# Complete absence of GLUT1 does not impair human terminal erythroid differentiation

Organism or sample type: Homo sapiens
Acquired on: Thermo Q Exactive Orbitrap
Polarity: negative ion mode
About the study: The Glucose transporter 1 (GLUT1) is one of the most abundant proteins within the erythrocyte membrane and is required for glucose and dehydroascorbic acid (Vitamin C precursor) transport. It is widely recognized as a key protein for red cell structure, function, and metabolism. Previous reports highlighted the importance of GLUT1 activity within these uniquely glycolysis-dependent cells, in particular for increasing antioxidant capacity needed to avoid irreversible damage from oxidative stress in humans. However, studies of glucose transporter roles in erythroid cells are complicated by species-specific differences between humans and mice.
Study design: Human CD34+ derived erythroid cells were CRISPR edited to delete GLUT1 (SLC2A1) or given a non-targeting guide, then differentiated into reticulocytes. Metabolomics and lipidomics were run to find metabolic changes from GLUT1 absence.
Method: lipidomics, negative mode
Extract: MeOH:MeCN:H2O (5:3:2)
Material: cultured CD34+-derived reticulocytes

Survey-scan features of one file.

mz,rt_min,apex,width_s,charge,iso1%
207.1383,1.64,3.8e4,8,-,-
225.1241,1.64,2.8e4,52,-,-
221.0663,1.64,2.4e4,16,-,-
277.2186,1.64,2.2e4,3,-,-
142.0498,1.64,1.5e4,37,-,-
227.1075,1.64,1.5e4,7,-,-
451.3068,1.65,4.8e4,2,-,-
220.9955,1.65,4.0e4,41,-,-
221.1291,1.65,3.6e4,10,-,-
225.1492,1.65,3.2e4,17,-,-
162.8924,1.65,3.2e4,16,-,-
317.9766,1.65,3.1e4,61,-,-
135.0551,1.65,2.9e4,8,-,-
284.1613,1.65,2.4e4,20,-,-
210.1242,1.65,2.4e4,8,-,-
234.1247,1.65,2.2e4,20,-,-
225.1603,1.65,2.0e4,7,-,-
157.0608,1.65,1.8e4,8,-,-
146.0235,1.65,1.8e4,7,-,-
194.0929,1.65,1.7e4,25,-,-
515.3043,1.65,1.7e4,3,-,-
203.0930,1.65,1.4e4,7,-,-
381.2282,1.66,5.0e4,2,-,-
231.1346,1.66,2.6e4,36,-,-
213.1238,1.66,1.7e4,8,-,-
314.0779,1.66,1.6e4,6,-,-
132.0442,1.66,1.3e4,7,-,-
150.0661,1.67,8.5e4,11,-,-
164.0204,1.67,2.6e4,32,-,-
527.2552,1.67,2.6e4,3,-,-
224.1404,1.67,2.1e4,8,-,-
162.0662,1.67,1.8e4,18,-,-
473.2182,1.67,9.1e4,5,-,-
313.1811,1.67,9.1e4,3,-,-
217.0389,1.67,6.0e4,62,-,-
181.0974,1.67,6.0e4,53,-,-
180.8587,1.67,3.2e4,32,-,-
205.0976,1.67,1.7e4,23,-,-
131.0335,1.67,1.6e4,7,-,-
249.1858,1.68,3.1e4,13,-,-
224.1288,1.68,1.6e4,26,-,-
218.9987,1.68,1.4e4,9,-,-
394.4210,1.69,1.8e5,3,-,-
673.4319,1.69,1.2e5,2,-,-
335.2228,1.69,1.0e5,12,1,34
509.2365,1.69,7.7e4,2,-,-
277.6607,1.69,5.9e4,3,-,-
135.0439,1.69,4.5e4,103,-,-
276.6980,1.69,4.4e4,3,-,-
594.3413,1.69,3.8e4,4,-,-
202.9868,1.69,3.2e4,19,-,-
239.1284,1.69,3.2e4,16,-,-
299.0261,1.69,3.1e4,6,-,-
176.9594,1.69,3.0e4,16,-,-
219.0068,1.69,2.3e4,46,-,-
181.0862,1.69,2.3e4,12,-,-
175.9615,1.69,2.2e4,13,-,-
209.0927,1.69,2.1e4,39,-,-
213.1127,1.69,2.1e4,16,-,-
220.1088,1.69,1.8e4,15,-,-
289.0872,1.69,1.4e4,6,-,-
135.0649,1.70,1.8e5,2,-,-
512.1827,1.70,1.6e5,2,-,-
493.2214,1.70,1.5e5,2,-,-
485.2760,1.70,1.4e5,2,-,-
511.1841,1.70,1.4e5,2,-,-
495.1695,1.70,1.1e5,2,-,-
191.9831,1.70,9.4e4,55,-,-
487.2542,1.70,8.1e4,3,-,-
555.2262,1.70,8.1e4,2,-,-
490.2296,1.70,6.4e4,2,-,-
237.0914,1.70,5.5e4,21,-,-
516.2445,1.70,5.4e4,2,-,-
367.2124,1.70,4.7e4,10,-,-
483.2594,1.70,4.6e4,2,-,-
208.9497,1.70,4.0e4,45,-,-
463.2309,1.70,3.0e4,2,-,-
186.1128,1.70,2.9e4,67,-,-
242.1397,1.70,2.8e4,5,-,-
143.9903,1.70,2.8e4,48,-,-
876.1449,1.70,2.8e4,9,-,-
316.9787,1.70,2.7e4,9,-,-
237.1133,1.70,2.5e4,15,-,-
128.0341,1.70,2.4e4,36,-,-
172.1051,1.70,2.3e4,15,-,-
256.1999,1.70,2.2e4,8,-,-
1159.1665,1.70,2.2e4,6,-,-
1176.1797,1.70,2.0e4,34,-,-
1115.2118,1.70,1.7e4,23,-,-
142.0862,1.70,1.7e4,20,-,-
166.0395,1.70,1.5e4,10,-,-
221.1542,1.71,1.2e5,15,1,20
211.1083,1.71,7.9e4,99,-,-
401.3024,1.71,7.8e4,3,-,-
208.1086,1.71,3.4e4,11,-,-
283.0285,1.71,3.4e4,34,-,-
157.0346,1.71,2.9e4,25,-,-
1177.1779,1.71,2.6e4,12,-,-
154.0499,1.71,2.4e4,53,-,-
177.9673,1.71,2.3e4,14,-,-
155.1067,1.71,2.2e4,61,-,-
149.0597,1.71,2.1e4,23,-,-
156.0656,1.71,2.1e4,48,-,-
283.1914,1.71,2.1e4,26,-,-
140.0817,1.71,1.8e4,32,-,-
156.1019,1.71,1.8e4,55,-,-
270.1461,1.71,1.8e4,26,-,-
164.0707,1.71,1.7e4,26,-,-
250.1561,1.71,1.6e4,22,-,-
177.0912,1.71,1.4e4,11,-,-
341.2334,1.71,1.4e4,7,-,-
143.0814,1.71,1.3e4,10,-,-
456.2241,1.72,1.5e5,2,-,-
236.9768,1.72,1.1e5,90,-,-
337.2025,1.72,6.3e4,2,-,-
337.2387,1.72,2.7e4,9,-,-
309.1457,1.72,2.5e4,6,-,-
165.1023,1.72,2.2e4,60,-,-
215.1648,1.72,1.9e4,38,-,-
229.1084,1.72,1.6e4,19,-,-
203.9994,1.72,1.5e4,31,-,-
289.1298,1.73,7.2e4,3,-,-
815.1787,1.73,1.7e4,7,-,-
150.0662,1.74,7.7e4,108,-,-
409.2595,1.74,3.6e4,2,-,-
817.1574,1.74,1.6e4,6,-,-
139.0753,1.74,1.2e4,14,-,-
201.0764,1.74,1.2e4,14,-,-
855.0344,1.75,4.3e4,2,-,-
758.0466,1.75,4.1e4,2,-,-
216.9919,1.75,9.5e3,14,-,-
719.3445,1.75,1.0e5,3,1,46
409.2232,1.75,6.3e4,2,-,-
267.1966,1.75,4.9e4,19,-,-
442.9937,1.75,3.9e4,2,-,-
323.1866,1.75,3.8e4,2,-,-
392.9767,1.75,3.7e4,2,-,-
755.0725,1.75,3.1e4,2,-,-
659.3228,1.75,2.4e4,2,-,-
349.2021,1.75,1.8e4,2,-,-
162.9389,1.75,1.6e4,20,-,-
722.3184,1.76,1.8e4,2,-,-
489.2133,1.76,1.6e4,2,-,-
241.1556,1.76,1.0e4,10,-,-
453.3700,1.77,2.0e5,2,1,30
456.3446,1.77,1.9e5,2,1,29
261.1498,1.77,1.2e5,2,1,12
210.1244,1.77,1.8e4,31,-,-
1028.1561,1.77,1.6e4,16,-,-
205.0864,1.77,1.2e4,4,-,-
201.1490,1.77,1.2e4,20,-,-
241.1192,1.77,9.2e3,3,-,-
291.1968,1.78,4.8e4,4,-,-
219.1750,1.78,2.7e4,3,-,-
669.4017,1.78,1.8e4,2,-,-
211.9188,1.78,1.4e4,13,-,-
211.9288,1.78,1.1e4,3,-,-
826.5444,1.78,2.7e4,7,-,-
283.1553,1.78,1.9e4,3,-,-
183.0767,1.78,1.5e4,33,-,-
192.1023,1.78,1.3e4,8,-,-
516.2729,1.78,1.3e4,2,-,-
169.0610,1.78,1.2e4,10,-,-
224.0316,1.78,1.2e4,5,-,-
175.0868,1.78,1.2e4,15,-,-
365.2333,1.79,5.4e4,2,-,-
361.2388,1.79,4.0e4,4,-,-
315.2541,1.79,3.3e4,3,-,-
188.0822,1.79,1.6e4,21,-,-
166.0395,1.79,1.3e4,22,-,-
162.0187,1.79,1.1e4,5,-,-
894.1573,1.79,1.0e4,7,-,-
253.1556,1.79,1.0e4,6,-,-
407.2441,1.80,1.2e5,2,1,25
313.2387,1.80,5.9e4,4,-,-
309.1533,1.80,3.9e4,7,-,-
470.2396,1.80,1.8e4,2,-,-
163.0604,1.80,1.4e4,15,-,-
277.6619,1.80,1.4e4,3,-,-
1159.1680,1.80,1.2e4,3,-,-
235.9612,1.80,1.1e4,16,-,-
236.9917,1.80,3.0e4,48,-,-
348.2757,1.80,1.8e4,9,-,-
307.1587,1.80,1.8e4,3,-,-
141.0546,1.80,1.5e4,15,-,-
139.0501,1.80,1.2e4,9,-,-
447.1344,1.80,1.1e4,3,-,-
569.3488,1.81,7.1e4,2,-,-
339.2542,1.81,1.2e4,5,-,-
465.2859,1.82,8.3e4,2,-,-
243.1964,1.82,5.3e4,3,-,-
470.3237,1.82,1.9e4,2,-,-
216.8534,1.82,1.3e4,16,-,-
467.3492,1.83,5.2e4,3,1,27
407.3280,1.83,2.0e4,3,-,-
775.3708,1.83,1.9e4,2,-,-
893.1559,1.83,1.2e4,11,-,-
1158.1689,1.83,1.0e4,7,-,-
197.1541,1.83,9.4e4,11,-,-
483.2754,1.83,7.4e4,3,-,-
489.2497,1.83,6.3e4,6,1,37
617.7773,1.83,3.6e4,2,-,-
350.1257,1.83,2.8e4,3,-,-
289.1811,1.83,2.4e4,3,-,-
279.1965,1.83,1.8e4,2,-,-
827.5475,1.83,1.4e4,6,-,-
175.9616,1.83,1.1e4,9,-,-
437.2546,1.84,6.9e4,2,-,-
251.1652,1.84,2.6e4,3,-,-
525.6654,1.84,2.2e4,4,-,-
567.2603,1.84,1.5e4,2,-,-
244.1553,1.84,1.1e4,14,-,-
437.2086,1.84,1.1e4,6,-,-
370.9229,1.84,1.0e4,3,-,-
224.1405,1.85,2.2e4,24,-,-
135.0552,1.85,1.8e4,44,-,-
355.2492,1.85,1.5e4,6,-,-
196.1086,1.85,9.2e3,6,-,-
315.1970,1.86,2.5e4,4,-,-
1345.7236,1.86,1.9e4,3,-,-
922.5663,1.86,1.5e4,3,-,-
382.3077,1.86,1.5e4,4,-,-
428.8737,1.86,1.4e4,4,-,-
198.1575,1.86,1.3e4,10,-,-
158.0894,1.86,1.2e4,5,-,-
350.2103,1.87,8.5e4,11,-,-
497.2914,1.87,3.4e4,2,-,-
239.1651,1.87,1.7e4,26,-,-
183.0109,1.87,1.4e4,2,-,-
179.7457,1.87,1.2e4,2,-,-
505.9878,1.87,1.2e4,5,-,-
176.8583,1.87,1.1e4,5,-,-
144.0443,1.87,1.0e4,4,-,-
257.1552,1.87,6.2e4,2,-,-
495.2156,1.87,2.1e4,5,-,-
379.1561,1.87,2.0e4,3,-,-
1159.1687,1.87,1.2e4,2,-,-
182.1179,1.87,1.1e4,9,-,-
192.9808,1.87,1.1e4,3,-,-
321.1744,1.88,5.1e4,3,1,31
217.0866,1.88,2.4e4,2,-,-
303.1968,1.88,2.3e4,4,-,-
585.2867,1.88,2.0e4,2,-,-
220.1088,1.88,1.1e4,6,-,-
148.9691,1.88,8.7e3,6,-,-
261.1862,1.89,2.3e4,2,-,-
567.3333,1.89,5.1e4,2,-,-
501.1347,1.89,2.8e4,2,-,-
409.2599,1.89,1.6e4,2,-,-
213.1240,1.89,1.4e4,16,-,-
181.0863,1.89,1.3e4,6,-,-
151.0390,1.89,1.2e4,14,-,-
467.3015,1.90,7.7e4,3,1,24
507.3480,1.90,2.5e4,2,-,-
267.0658,1.90,1.1e4,3,-,-
185.9105,1.90,9.8e3,9,-,-
235.1702,1.91,4.2e4,2,-,-
305.1762,1.91,3.5e4,2,-,-
473.2012,1.91,2.2e4,2,-,-
225.9262,1.91,2.1e4,47,-,-
277.1448,1.91,1.9e4,8,-,-
157.0496,1.91,1.1e4,5,-,-
281.2123,1.92,4.3e4,9,-,-
285.2072,1.92,2.5e4,49,-,-
201.0213,1.92,1.8e4,12,-,-
835.4292,1.92,1.7e4,3,-,-
429.3011,1.92,4.5e4,2,-,-
481.3175,1.92,2.6e4,2,-,-
407.2441,1.92,1.9e4,2,-,-
231.9433,1.92,1.2e4,7,-,-
595.1213,1.92,1.0e4,6,-,-
314.0778,1.93,8.6e4,3,-,-
315.0753,1.93,6.1e4,3,-,-
298.0464,1.93,5.4e4,3,-,-
305.2121,1.93,4.1e4,4,-,-
299.0440,1.93,3.5e4,3,-,-
620.3576,1.93,1.3e4,2,-,-
323.1688,1.94,4.4e4,6,-,-
383.2805,1.94,1.1e4,5,-,-
461.1163,1.94,1.0e4,3,-,-
319.2280,1.95,9.1e4,3,1,23
437.2908,1.95,2.7e4,3,-,-
526.6732,1.95,2.5e4,3,-,-
754.4518,1.95,2.4e4,4,-,-
321.2436,1.95,1.4e4,3,-,-
894.1577,1.95,1.1e4,4,-,-
182.1179,1.95,9.1e3,2,-,-
293.2125,1.95,1.5e5,3,1,15
451.2704,1.97,1.4e5,3,1,21
422.3279,1.97,7.5e4,3,1,27
1159.1685,1.97,1.2e4,4,-,-
291.1604,1.97,1.0e5,3,-,-
913.4264,1.97,5.3e4,3,1,39
1178.1783,1.97,1.1e4,4,-,-
279.1638,1.98,1.2e5,2,1,14
519.2965,1.98,1.0e5,4,1,33
199.1154,1.98,2.8e4,3,-,-
329.1610,1.98,2.7e4,2,-,-
223.0195,1.98,1.2e4,12,-,-
815.1792,1.98,9.8e3,4,-,-
211.1699,1.99,1.7e5,4,1,14
492.2198,1.99,8.0e4,3,2,57
257.2123,1.99,3.8e4,7,-,-
569.3452,1.99,3.5e4,2,-,-
520.2323,1.99,2.0e4,2,-,-
519.2254,1.99,2.0e4,3,-,-
271.1191,1.99,1.5e4,5,-,-
273.1349,1.99,1.2e4,15,-,-
397.3326,1.99,1.0e4,3,-,-
701.3338,2.00,1.0e5,3,1,41
477.2140,2.00,4.5e4,5,-,-
432.1793,2.00,3.8e4,2,-,-
448.1742,2.00,3.6e4,2,-,-
491.2119,2.00,3.1e4,3,2,61
485.2103,2.00,2.1e4,2,-,-
222.9518,2.00,1.3e4,22,-,-
174.8602,2.00,1.2e4,5,-,-
195.1021,2.00,9.9e3,2,-,-
526.2323,2.00,9.2e3,2,-,-
413.2100,2.00,8.9e4,2,-,-
327.1455,2.00,3.7e4,2,-,-
415.2073,2.00,2.7e4,2,-,-
505.2277,2.00,2.7e4,3,2,43
568.2682,2.00,2.4e4,3,-,-
195.8546,2.00,1.8e4,36,-,-
242.0053,2.00,1.4e4,30,-,-
238.9480,2.00,1.2e4,18,-,-
393.9627,2.00,1.2e4,2,-,-
220.1088,2.00,1.1e4,3,-,-
301.1811,2.01,7.5e4,2,-,-
393.1720,2.01,6.5e4,3,-,-
396.1460,2.01,6.2e4,3,-,-
162.0604,2.01,4.1e4,3,-,-
183.0111,2.01,3.7e4,2,-,-
391.1985,2.01,2.8e4,2,-,-
543.2159,2.01,2.0e4,3,-,-
941.4562,2.01,1.6e4,2,-,-
409.1459,2.01,1.5e4,3,-,-
548.2631,2.01,1.4e4,3,-,-
152.9103,2.01,1.2e4,2,-,-
229.1085,2.01,1.2e4,2,-,-
211.9288,2.01,1.2e4,13,-,-
134.0347,2.01,1.1e4,4,-,-
397.2266,2.02,1.7e5,2,1,20
495.3810,2.02,1.1e5,2,1,29
498.3551,2.02,5.3e4,2,-,-
223.1699,2.02,3.4e4,3,-,-
435.3595,2.02,3.2e4,2,-,-
939.4419,2.02,2.4e4,2,-,-
593.3334,2.02,2.2e4,2,-,-
514.6731,2.02,2.0e4,6,-,-
261.1501,2.02,1.7e4,5,-,-
237.9501,2.02,1.4e4,17,-,-
242.1396,2.02,1.2e4,5,-,-
251.1289,2.02,1.2e4,12,-,-
171.0766,2.02,9.4e3,5,-,-
250.1197,2.02,9.4e3,3,-,-
255.1966,2.03,1.5e5,3,1,16
441.2527,2.03,9.0e4,2,1,24
235.9781,2.03,5.5e4,3,-,-
485.2791,2.03,4.6e4,2,-,-
510.2196,2.03,4.4e4,2,-,-
325.0785,2.03,4.1e4,4,-,-
429.2135,2.03,3.3e4,2,-,-
447.2241,2.03,2.8e4,3,-,-
512.2353,2.03,2.7e4,5,-,-
317.2122,2.03,2.6e4,4,-,-
605.3335,2.03,2.2e4,2,-,-
445.2958,2.03,2.0e4,4,-,-
545.3098,2.03,1.7e4,3,-,-
883.4170,2.03,1.7e4,2,-,-
745.1397,2.03,1.6e4,22,-,-
237.9736,2.03,1.5e4,10,-,-
267.1716,2.03,1.4e4,5,-,-
208.1086,2.03,1.4e4,4,-,-
167.0897,2.03,1.3e4,25,-,-
205.0976,2.03,1.3e4,6,-,-
223.1085,2.03,1.2e4,6,-,-
1157.1682,2.03,1.1e4,8,-,-
241.1556,2.03,8.8e3,5,-,-
291.2002,2.03,8.7e4,3,-,-
228.9789,2.03,3.6e4,47,-,-
257.1505,2.03,1.8e4,28,-,-
253.1809,2.03,1.8e4,25,-,-
690.1789,2.03,1.6e4,14,-,-
164.0708,2.03,1.2e4,4,-,-
159.0654,2.03,1.2e4,19,-,-
253.1445,2.03,1.1e4,4,-,-
481.2576,2.04,2.3e4,2,-,-
953.4570,2.04,2.1e4,2,-,-
201.0213,2.04,1.7e4,5,-,-
244.1553,2.04,1.6e4,12,-,-
162.0663,2.04,1.4e4,14,-,-
197.0815,2.04,1.0e4,3,-,-
180.9227,2.05,5.8e4,71,-,-
544.3046,2.05,5.6e4,4,-,-
347.2230,2.05,5.2e4,2,-,-
408.1427,2.05,4.0e4,4,-,-
230.9770,2.05,1.6e4,25,-,-
457.1908,2.05,5.9e4,3,1,31
